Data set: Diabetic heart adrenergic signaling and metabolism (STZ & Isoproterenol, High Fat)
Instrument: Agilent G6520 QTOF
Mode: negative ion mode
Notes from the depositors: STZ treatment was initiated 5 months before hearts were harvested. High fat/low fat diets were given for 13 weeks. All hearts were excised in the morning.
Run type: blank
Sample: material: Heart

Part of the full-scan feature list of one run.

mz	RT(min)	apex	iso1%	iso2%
423.275	18.78	7.4e2	-	-
337.900	18.78	6.8e2	-	-
338.894	18.78	5.4e2	-	-
150.939	18.78	5.3e2	-	-
132.930	18.78	5.3e2	-	-
408.282	18.79	1.3e3	-	-
176.899	18.79	9.0e2	-	-
289.910	18.79	8.4e2	-	-
314.903	18.79	6.4e2	-	-
221.844	18.79	5.4e2	-	-
191.057	18.81	5.7e2	-	-
211.081	18.81	5.3e2	-	-
197.961	18.81	5.2e2	-	-
255.823	18.83	6.1e2	-	-
442.866	18.83	5.9e2	-	-
505.278	18.83	5.9e2	-	-
967.003	18.83	5.8e2	-	-
161.046	18.84	1.0e3	-	-
501.265	18.84	7.4e2	-	-
450.307	18.84	7.4e2	-	-
345.094	18.84	5.3e2	-	-
447.277	18.86	1.2e3	-	-
217.103	18.86	7.1e2	-	-
274.880	18.87	1.3e3	-	-
339.034	18.87	7.8e2	-	-
693.969	18.87	6.6e2	-	-
257.817	18.87	6.3e2	-	-
233.058	18.89	8.2e2	-	-
515.283	18.89	6.0e2	-	-
364.234	18.91	6.7e2	-	-
152.987	18.92	1.1e3	-	-
145.050	18.92	1.0e3	-	-
311.907	18.92	9.6e2	-	-
581.366	18.92	9.4e2	-	-
365.888	18.92	6.8e2	-	-
253.074	18.92	6.4e2	-	-
174.061	18.92	5.8e2	-	-
463.271	18.94	1.3e3	-	-
503.276	18.94	1.1e3	-	-
177.042	18.94	7.3e2	-	-
138.940	18.94	7.3e2	-	-
247.050	18.96	7.0e2	-	-
270.903	18.97	6.5e2	-	-
504.306	18.97	5.9e2	-	-
581.376	19.01	7.3e2	-	-
78.974	19.02	8.3e2	-	-
693.979	19.02	5.4e2	-	-
120.053	19.02	5.3e2	-	-
134.911	19.04	1.1e3	-	-
396.882	19.04	9.8e2	-	-
366.903	19.04	9.5e2	-	-
268.920	19.04	7.3e2	-	-
117.034	19.04	7.0e2	-	-
116.973	19.06	1.1e3	-	-
174.973	19.06	9.2e2	-	-
257.942	19.07	1.3e3	-	-
449.306	19.07	1.2e3	-	-
435.303	19.07	8.6e2	-	-
118.031	19.07	8.5e2	-	-
162.855	19.07	8.3e2	-	-
408.300	19.07	8.2e2	-	-
155.963	19.09	1.3e3	-	-
156.962	19.09	1.1e3	-	-
283.065	19.09	9.5e2	-	-
503.295	19.09	9.3e2	-	-
159.027	19.09	8.1e2	-	-
59.027	19.09	6.7e2	-	-
115.020	19.09	6.6e2	-	-
617.363	19.09	6.1e2	-	-
337.913	19.09	6.0e2	-	-
116.086	19.11	1.2e3	-	-
263.024	19.11	8.3e2	-	-
197.975	19.11	7.8e2	-	-
423.290	19.11	7.0e2	-	-
219.863	19.11	6.2e2	-	-
711.944	19.12	6.9e2	-	-
299.836	19.12	6.6e2	-	-
364.255	19.12	5.1e2	-	-
365.238	19.17	5.5e2	-	-
309.106	19.19	9.4e2	-	-
133.014	19.19	6.7e2	-	-
635.358	19.19	6.2e2	-	-
311.911	19.21	6.8e2	-	-
473.285	19.21	6.5e2	-	-
174.062	19.21	6.5e2	-	-
463.275	19.22	1.3e3	-	-
435.283	19.22	9.8e2	-	-
289.913	19.22	9.1e2	-	-
504.312	19.22	5.7e2	-	-
209.940	19.22	5.5e2	-	-
352.860	19.22	5.5e2	-	-
297.824	19.24	9.9e2	-	-
116.957	19.26	9.8e2	-	-
515.286	19.26	7.5e2	-	-
581.367	19.26	7.2e2	-	-
473.279	19.26	7.2e2	-	-
370.872	19.26	7.2e2	-	-
711.936	19.26	6.7e2	-	-
162.839	19.26	6.7e2	-	-
120.038	19.26	6.6e2	-	-
